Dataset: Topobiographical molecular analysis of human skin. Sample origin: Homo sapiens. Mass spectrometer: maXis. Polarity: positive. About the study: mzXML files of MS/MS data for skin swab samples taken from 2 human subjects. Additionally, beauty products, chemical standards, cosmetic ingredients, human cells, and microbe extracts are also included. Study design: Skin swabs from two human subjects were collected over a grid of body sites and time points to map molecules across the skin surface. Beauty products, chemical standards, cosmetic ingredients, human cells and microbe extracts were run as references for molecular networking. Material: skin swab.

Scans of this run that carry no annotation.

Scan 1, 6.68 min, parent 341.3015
100.993; 0.05
105.034; 0.44
106.037; 0.07
122.163; 0.06
133.170; 0.06
146.016; 0.06
153.133; 0.06
163.076; 1.00
164.076; 0.31
169.154; 0.06
274.931; 0.06
292.837; 0.05
313.219; 0.05
321.132; 0.07
339.110; 0.06

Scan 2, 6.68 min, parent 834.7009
89.063; 0.12
103.039; 0.11
117.093; 0.11
131.075; 0.21
131.111; 0.11
133.087; 0.32
183.209; 0.16
227.235; 0.12
265.164; 0.16
277.097; 0.11
309.188; 0.17
355.238; 0.12
371.221; 0.25
415.260; 0.12
421.344; 0.13
635.375; 0.16
636.411; 0.13
692.427; 0.12
716.633; 0.12
737.504; 0.86
738.498; 0.23
739.503; 0.15
747.008; 0.12
759.551; 0.15
817.591; 1.00
818.590; 0.68
819.608; 0.21
820.629; 0.15

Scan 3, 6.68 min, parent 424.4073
106.050; 0.08
127.144; 0.12
133.087; 0.67
177.112; 0.22
196.995; 0.08
199.124; 0.09
214.225; 0.08
221.140; 0.25
239.150; 0.51
240.147; 0.09
257.245; 0.13
265.161; 0.13
295.975; 0.10
296.179; 0.09
312.256; 0.09
318.206; 0.08
318.698; 0.09
326.707; 0.09
328.280; 0.08
357.693; 0.10
363.310; 0.11
367.784; 0.09
384.260; 0.09
401.755; 0.08
407.336; 1.00
408.341; 0.37
409.344; 0.08
422.348; 0.15

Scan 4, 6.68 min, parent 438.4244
95.022; 0.04
102.065; 0.04
127.152; 0.06
133.085; 0.41
134.966; 0.04
145.100; 0.04
149.129; 0.04
165.062; 0.04
168.108; 0.04
177.111; 0.06
195.122; 0.06
239.148; 0.87
240.152; 0.10
241.151; 0.05
271.265; 0.05
340.206; 0.06
405.300; 0.04
417.240; 0.05
421.352; 1.00
422.356; 0.34
423.352; 0.05

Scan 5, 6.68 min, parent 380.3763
121.102; 0.06
133.086; 0.45
134.086; 0.10
140.899; 0.05
149.088; 0.05
169.196; 0.11
177.110; 0.09
184.211; 0.05
195.122; 0.74
196.148; 0.05
197.126; 0.05
205.139; 0.06
248.068; 0.06
257.250; 0.09
274.078; 0.05
294.203; 0.05
295.230; 0.06
295.883; 0.06
298.244; 0.06
303.680; 0.07
312.104; 0.05
343.948; 0.06
355.106; 0.06
363.310; 1.00
363.363; 0.08
364.315; 0.19
365.314; 0.16
377.327; 0.05

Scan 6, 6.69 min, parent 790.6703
89.060; 0.10
131.068; 0.09
133.086; 0.29
177.111; 0.30
183.212; 0.11
221.139; 0.37
227.237; 0.09
251.087; 0.10
263.154; 0.12
265.159; 0.14
267.173; 0.14
271.261; 0.19
309.188; 0.28
315.290; 0.29
332.671; 0.09
337.104; 0.13
353.217; 0.19
365.210; 0.10
369.857; 0.10
547.329; 0.10
591.362; 0.22
690.633; 0.09
693.474; 0.16
773.560; 1.00
774.566; 0.62
775.570; 0.14
784.015; 0.09
788.566; 0.10

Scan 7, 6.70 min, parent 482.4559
133.085; 0.14
177.112; 0.11
183.211; 0.05
195.119; 0.05
271.261; 0.12
283.174; 0.52
284.176; 0.12
465.379; 1.00
466.381; 0.26
467.384; 0.05

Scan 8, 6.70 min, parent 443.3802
106.037; 0.70
110.071; 0.97
124.082; 0.90
141.165; 0.73
161.127; 0.73
163.073; 0.67
166.088; 0.77
173.063; 1.00
185.054; 0.93
188.101; 0.83
189.117; 0.77
196.086; 0.83
215.174; 0.70
218.109; 0.70
223.141; 0.67
242.176; 0.70
273.949; 0.70
292.123; 0.77
293.208; 0.73
295.073; 0.77
313.796; 0.80
329.686; 0.67
357.219; 0.90
381.214; 0.73
391.028; 0.87
392.732; 0.83
423.364; 0.90
424.442; 0.73

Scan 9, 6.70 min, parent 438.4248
131.066; 0.06
133.085; 0.28
151.096; 0.06
177.111; 0.14
178.110; 0.04
195.124; 0.06
219.129; 0.04
221.140; 0.09
239.149; 1.00
240.152; 0.12
243.154; 0.04
271.263; 0.05
308.193; 0.04
315.284; 0.06
340.212; 0.05
369.795; 0.04
406.339; 0.04
417.264; 0.04
421.353; 1.00
422.356; 0.39
423.353; 0.04

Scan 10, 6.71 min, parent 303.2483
89.026; 0.11
117.016; 0.11
135.033; 0.09
145.086; 1.00
146.089; 0.10
179.146; 0.05
181.116; 0.05
191.093; 0.06
192.092; 0.05
195.163; 0.05
199.166; 0.05
201.150; 0.17
202.151; 0.05
203.088; 0.05
229.139; 0.05
284.165; 0.06

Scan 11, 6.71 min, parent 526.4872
113.132; 0.06
133.085; 0.14
177.114; 0.09
183.210; 0.08
221.139; 0.16
239.149; 0.06
265.160; 0.06
271.260; 0.08
283.176; 0.07
315.289; 0.09
327.201; 0.63
328.204; 0.05
469.322; 0.06
509.327; 0.04
509.406; 1.00
510.407; 0.38
511.414; 0.05

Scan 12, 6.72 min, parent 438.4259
133.086; 0.24
177.114; 0.09
183.209; 0.05
221.135; 0.05
239.148; 0.61
240.153; 0.10
421.352; 1.00
422.358; 0.27
423.363; 0.05

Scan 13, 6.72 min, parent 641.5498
133.086; 0.21
177.110; 0.13
184.217; 0.05
221.139; 0.09
227.237; 0.06
265.163; 0.10
271.266; 0.05
283.173; 0.06
309.188; 0.05
310.203; 0.06
315.290; 0.09
325.198; 1.00
326.201; 0.19
327.202; 0.05
328.211; 0.05
337.104; 0.90
338.110; 0.26
341.173; 0.13
353.219; 0.04
359.319; 0.04
415.255; 0.06
421.346; 0.06
459.277; 0.17
460.285; 0.05
553.421; 0.05

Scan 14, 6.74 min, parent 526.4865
133.086; 0.23
177.112; 0.17
183.212; 0.08
221.138; 0.10
239.148; 0.05
271.261; 0.06
309.191; 0.04
315.290; 0.06
327.201; 0.58
328.205; 0.10
509.406; 1.00
510.408; 0.27
511.413; 0.06

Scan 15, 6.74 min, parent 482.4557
133.086; 0.24
141.160; 0.05
177.112; 0.16
183.211; 0.15
221.141; 0.06
239.148; 0.05
266.170; 0.04
283.175; 0.93
284.177; 0.14
315.290; 0.09
384.731; 0.04
450.276; 0.04
465.378; 1.00
466.381; 0.42
467.386; 0.09

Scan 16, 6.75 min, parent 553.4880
95.053; 0.06
127.145; 0.08
133.086; 1.00
141.165; 0.09
177.112; 0.80
183.210; 0.22
221.138; 0.25
222.139; 0.09
239.149; 0.12
265.162; 0.11
271.261; 0.18
272.262; 0.06
283.176; 0.06
284.179; 0.08
309.195; 0.09
310.208; 0.06
315.291; 0.16
317.293; 0.09
326.204; 0.07
327.201; 0.13
351.359; 0.06
353.224; 0.10
371.227; 0.68
372.230; 0.15
465.378; 0.15
505.870; 0.06
509.410; 0.08
510.410; 0.08

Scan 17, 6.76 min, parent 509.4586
127.151; 0.07
133.086; 0.33
134.092; 0.09
151.095; 0.06
177.112; 0.15
178.113; 0.10
183.211; 0.09
184.219; 0.06
221.136; 0.23
223.149; 0.06
227.061; 0.06
227.133; 0.07
227.237; 0.10
228.237; 0.07
239.146; 0.16
239.175; 0.06
261.163; 0.07
271.262; 0.08
272.271; 0.08
283.174; 0.10
284.088; 0.06
315.290; 0.17
317.210; 0.06
327.199; 1.00
328.203; 0.12
329.206; 0.07
377.328; 0.06
445.522; 0.06

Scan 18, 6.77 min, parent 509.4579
125.134; 0.16
127.149; 0.16
133.085; 0.50
135.095; 0.08
165.060; 0.08
175.101; 0.09
177.111; 0.37
183.212; 0.29
195.120; 0.16
207.134; 0.08
221.139; 0.33
227.235; 0.09
233.168; 0.08
271.261; 0.19
274.183; 0.09
283.178; 0.14
315.292; 0.15
327.200; 1.00
328.202; 0.20
337.101; 0.10
343.185; 0.08
349.189; 0.09
420.332; 0.08
421.311; 0.08
458.384; 0.08
460.310; 0.08
465.379; 0.13
507.366; 0.14

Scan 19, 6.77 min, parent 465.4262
113.134; 0.06
117.088; 0.06
125.128; 0.06
127.025; 0.07
133.086; 0.82
134.090; 0.07
139.041; 0.06
151.098; 0.06
177.114; 0.42
178.119; 0.06
183.212; 0.22
195.122; 0.09
221.137; 0.11
233.065; 0.06
239.150; 0.15
271.267; 0.09
272.268; 0.10
283.176; 1.00
284.180; 0.17
293.181; 0.06
315.292; 0.12
337.186; 0.06
340.964; 0.06
405.189; 0.08
421.354; 0.07
426.296; 0.06
427.335; 0.06
436.259; 0.06

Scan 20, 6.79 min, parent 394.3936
133.085; 0.18
177.112; 0.08
195.123; 1.00
196.126; 0.15
377.326; 0.52
378.330; 0.14

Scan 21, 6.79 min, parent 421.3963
107.063; 0.04
113.133; 0.09
117.099; 0.05
127.146; 0.09
133.086; 0.54
135.099; 0.05
151.095; 0.10
164.152; 0.04
166.091; 0.06
177.113; 0.21
183.216; 0.04
195.124; 0.12
217.036; 0.07
221.138; 0.08
227.233; 0.09
239.148; 1.00
239.190; 0.04
240.153; 0.14
252.162; 0.09
272.261; 0.04
273.265; 0.04
300.246; 0.04
318.196; 0.04
334.178; 0.04
371.242; 0.04
373.095; 0.05
377.344; 0.04
392.185; 0.05

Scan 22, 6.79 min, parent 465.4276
91.032; 0.07
117.090; 0.07
120.931; 0.06
125.128; 0.10
133.087; 0.58
134.091; 0.17
151.098; 0.10
155.045; 0.06
174.885; 0.08
177.113; 0.25
183.215; 0.11
195.123; 0.16
196.117; 0.08
221.136; 0.14
226.032; 0.08
239.145; 0.10
240.151; 0.09
265.168; 0.07
271.263; 0.08
272.257; 0.07
283.176; 1.00
284.178; 0.23
310.169; 0.06
315.290; 0.08
377.308; 0.07
418.272; 0.07
428.281; 0.07
463.304; 0.09

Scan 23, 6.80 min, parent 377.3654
79.002; 0.05
127.144; 0.05
133.085; 0.52
134.090; 0.11
145.018; 0.05
151.096; 0.14
152.103; 0.05
177.112; 0.08
178.116; 0.05
183.212; 0.09
188.999; 0.05
195.123; 1.00
196.126; 0.08
197.129; 0.10
217.146; 0.05
271.281; 0.06
279.223; 0.06
311.251; 0.05
329.180; 0.05
330.987; 0.05
375.202; 0.04

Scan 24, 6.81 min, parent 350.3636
133.085; 0.30
151.097; 1.00
152.100; 0.11
183.211; 0.10
192.214; 0.04
333.300; 0.32
334.306; 0.10

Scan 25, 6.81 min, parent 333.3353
105.032; 0.28
107.070; 0.07
114.132; 0.06
133.086; 0.15
135.044; 0.08
149.060; 1.00
150.065; 0.13
151.097; 0.41
176.118; 0.06
254.247; 0.07
289.277; 0.07
308.878; 0.05

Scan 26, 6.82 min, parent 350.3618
107.076; 0.06
113.131; 0.04
114.136; 0.05
125.130; 0.05
127.147; 0.05
133.089; 0.09
134.094; 0.05
141.165; 0.07
145.045; 0.05
151.097; 1.00
152.100; 0.18
155.105; 0.05
175.085; 0.06
177.117; 0.04
228.063; 0.04
230.148; 0.04
241.929; 0.05
333.301; 0.35
343.208; 0.05

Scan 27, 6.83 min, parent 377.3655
105.028; 0.05
107.073; 0.08
111.118; 0.06
127.149; 0.05
133.085; 0.36
135.091; 0.04
151.097; 0.17
171.036; 0.04
173.869; 0.04
177.114; 0.14
183.210; 0.07
185.818; 0.04
194.944; 0.04
195.124; 1.00
197.133; 0.05
227.997; 0.04
337.110; 0.04
355.219; 0.04
375.800; 0.04

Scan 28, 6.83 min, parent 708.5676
155.085; 0.04
209.071; 0.04
365.136; 1.00
366.140; 0.17
479.366; 0.04
525.318; 0.04
638.635; 0.04
700.823; 0.05
704.536; 0.08
705.536; 0.12

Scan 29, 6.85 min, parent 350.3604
107.069; 0.05
113.131; 0.07
116.961; 0.06
127.148; 0.08
133.086; 0.16
141.166; 0.06
151.096; 1.00
152.100; 0.13
183.211; 0.09
211.999; 0.06
271.267; 0.12
286.086; 0.07
326.873; 0.06
333.223; 0.06
333.302; 0.43
334.304; 0.07
335.304; 0.05

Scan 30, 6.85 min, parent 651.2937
98.975; 0.04
259.159; 0.04
285.125; 0.05
287.230; 0.04
309.175; 0.04
337.104; 1.00
338.108; 0.28
339.111; 0.05
365.132; 0.28
366.140; 0.06
532.390; 0.04
566.780; 0.04
597.452; 0.04
636.732; 0.04

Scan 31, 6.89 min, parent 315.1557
105.032; 0.23
122.012; 0.07
135.114; 0.06
148.838; 0.07
149.060; 1.00
150.062; 0.19
150.095; 0.07
196.084; 0.05
227.019; 0.06
249.907; 0.06
253.006; 0.05
255.018; 0.06
313.282; 0.06

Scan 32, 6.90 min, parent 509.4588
113.134; 0.22
131.072; 0.09
133.086; 1.00
134.084; 0.09
157.087; 0.09
175.101; 0.11
177.113; 0.37
179.128; 0.16
184.212; 0.11
200.868; 0.09
221.135; 0.33
221.203; 0.09
233.183; 0.09
239.150; 0.13
265.174; 0.10
271.264; 0.33
273.164; 0.11
315.288; 0.16
327.201; 0.79
327.268; 0.09
328.203; 0.29
342.185; 0.10
343.985; 0.11
389.226; 0.10
394.705; 0.09
437.951; 0.12
465.374; 0.10
474.706; 0.10

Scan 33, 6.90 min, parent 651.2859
336.194; 0.05
337.106; 1.00
338.109; 0.17
365.136; 0.13
366.135; 0.07

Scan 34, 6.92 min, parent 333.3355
105.034; 0.21
133.087; 0.11
149.060; 1.00
150.066; 0.17
151.095; 0.11
183.206; 0.04

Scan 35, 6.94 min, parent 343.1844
99.044; 0.10
105.033; 0.49
106.035; 0.13
107.039; 0.07
112.956; 0.09
121.097; 0.08
129.070; 0.07
163.075; 1.00
164.075; 0.15
185.114; 0.08
217.191; 0.08
258.136; 0.11
273.260; 0.06
291.277; 0.07
324.361; 0.08
340.212; 0.09
340.726; 0.07
341.199; 0.07

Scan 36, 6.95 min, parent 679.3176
337.104; 0.44
338.109; 0.15
365.136; 1.00
366.140; 0.21
367.138; 0.05
677.485; 0.08

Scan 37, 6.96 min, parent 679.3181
337.105; 0.37
365.136; 1.00
366.139; 0.19
367.148; 0.05
677.473; 0.06

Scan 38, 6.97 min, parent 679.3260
337.106; 0.56
338.110; 0.08
365.136; 1.00
366.140; 0.31

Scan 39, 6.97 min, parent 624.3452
105.033; 0.20
107.081; 0.04
114.977; 0.05
155.105; 0.04
163.075; 1.00
164.077; 0.13
221.117; 0.22
222.118; 0.05
230.124; 0.04
241.073; 0.04
247.086; 0.04
255.224; 0.05
309.200; 0.04
337.107; 0.07
362.889; 0.04
363.681; 0.04
368.146; 0.04
369.132; 0.11
370.142; 0.10
370.255; 0.04
409.112; 0.05
427.172; 0.10
428.182; 0.04
465.237; 0.04
569.395; 0.04
607.249; 0.05
621.446; 0.10
622.390; 0.06

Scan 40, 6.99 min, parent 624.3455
105.032; 0.29
163.075; 1.00
164.079; 0.18
168.106; 0.10
175.101; 0.09
209.082; 0.07
221.119; 0.31
222.123; 0.07
223.125; 0.09
261.111; 0.08
283.144; 0.10
291.152; 0.07
293.174; 0.07
294.193; 0.09
295.186; 0.07
325.888; 0.07
328.889; 0.10
365.138; 0.14
369.132; 0.12
377.281; 0.08
391.292; 0.09
413.055; 0.09
416.067; 0.08
427.188; 0.08
434.077; 0.09
506.224; 0.08
546.516; 0.09
591.413; 0.08

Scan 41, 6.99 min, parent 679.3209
133.088; 0.04
252.146; 0.04
336.997; 0.05
337.106; 0.71
338.107; 0.25
365.136; 1.00
366.138; 0.34
367.143; 0.05
667.481; 0.04
675.474; 0.07

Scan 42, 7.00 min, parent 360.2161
87.930; 0.07
105.033; 0.52
106.036; 0.06
107.964; 0.05
119.021; 0.06
138.046; 0.07
153.088; 0.05
161.089; 0.06
163.075; 1.00
164.078; 0.19
196.131; 0.05
213.158; 0.05
251.046; 0.05
272.074; 0.05
286.223; 0.05
315.171; 0.06
317.165; 0.05
320.869; 0.05
337.088; 0.06

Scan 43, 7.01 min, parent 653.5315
337.105; 1.00
338.108; 0.22
339.109; 0.04

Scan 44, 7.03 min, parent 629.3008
106.035; 0.32
117.097; 0.38
133.087; 0.86
163.075; 0.32
177.111; 0.62
197.226; 0.41
221.140; 0.51
235.085; 0.34
261.108; 0.45
291.118; 0.34
297.218; 0.37
309.220; 0.32
317.179; 0.34
317.704; 0.58
337.105; 0.37
344.734; 0.35
352.253; 0.39
361.723; 0.42
365.138; 0.75
406.259; 0.38
468.407; 0.37
524.835; 0.49
617.449; 0.34
622.936; 0.90
623.442; 1.00
623.936; 0.82
625.911; 0.35
627.467; 0.55

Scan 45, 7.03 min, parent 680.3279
337.105; 0.46
338.108; 0.08
339.107; 0.06
365.136; 1.00
366.139; 0.17

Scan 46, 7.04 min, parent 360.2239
105.033; 0.15
163.075; 1.00
164.080; 0.14
228.072; 0.04
321.211; 0.06
325.196; 0.04
340.150; 0.04

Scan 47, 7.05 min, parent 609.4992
133.086; 0.93
152.145; 0.42
161.129; 0.51
163.076; 0.88
164.078; 0.66
184.128; 0.46
192.095; 0.46
221.118; 0.73
221.153; 0.41
233.235; 0.47
267.155; 0.54
310.109; 0.46
311.262; 0.56
319.225; 0.39
365.125; 0.56
395.370; 0.61
419.338; 0.46
459.836; 0.42
531.383; 0.81
547.883; 0.41
573.834; 0.41
593.397; 0.47
600.916; 1.00
601.417; 0.73
601.930; 0.78
603.943; 0.42
607.375; 0.46
607.412; 0.41

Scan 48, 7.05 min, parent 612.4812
124.078; 0.09
133.085; 0.27
199.093; 0.09
223.284; 0.09
251.162; 0.10
267.154; 0.11
280.947; 0.10
289.160; 0.09
306.259; 0.09
333.186; 0.18
337.108; 0.26
340.212; 0.10
341.115; 0.10
342.203; 0.12
353.220; 0.09
366.165; 0.12
377.217; 0.11
485.273; 0.09
531.400; 0.18
582.103; 0.09
589.939; 0.10
601.424; 0.13
603.400; 0.22
609.430; 1.00
609.940; 0.61
610.046; 0.11
610.436; 0.39
610.939; 0.18

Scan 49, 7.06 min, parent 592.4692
99.117; 0.10
133.086; 0.19
144.074; 0.11
147.116; 0.09
163.106; 0.09
177.117; 0.12
188.098; 0.11
195.174; 0.10
233.068; 0.09
273.153; 0.09
331.204; 0.09
338.110; 0.14
341.765; 0.12
414.296; 0.11
471.333; 0.11
483.282; 0.11
494.315; 0.11
509.431; 0.09
521.401; 0.10
547.223; 0.10
569.309; 0.10
581.382; 0.17
581.902; 0.18
588.867; 0.10
588.940; 0.14
589.898; 0.80
590.404; 1.00
590.907; 0.37

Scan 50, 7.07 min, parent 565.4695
102.066; 0.20
133.087; 1.00
175.101; 0.19
177.112; 0.21
251.119; 0.23
254.149; 0.22
261.114; 0.19
325.202; 0.53
333.190; 0.28
365.140; 0.21
375.193; 0.19
377.212; 0.32
419.252; 0.23
431.087; 0.22
458.784; 0.20
471.342; 0.20
483.068; 0.19
484.266; 0.19
518.314; 0.19
556.390; 0.20
556.898; 0.88
557.396; 0.47
557.892; 0.23
559.377; 0.30
560.373; 0.32
560.906; 0.22
562.376; 0.19
563.380; 0.19

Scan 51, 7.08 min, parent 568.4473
133.087; 0.13
144.076; 0.08
173.154; 0.07
221.136; 0.13
303.139; 0.07
309.189; 0.13
327.750; 0.07
349.263; 0.07
366.142; 0.07
375.205; 0.08
377.223; 0.11
400.759; 0.07
402.712; 0.08
421.245; 0.11
535.375; 0.07
543.365; 0.08
556.890; 0.22
557.396; 0.24
557.895; 0.18
559.377; 0.14
559.880; 0.14
559.970; 0.07
560.390; 0.13
565.411; 0.84
565.805; 0.07
565.912; 1.00
566.413; 0.35
566.915; 0.21
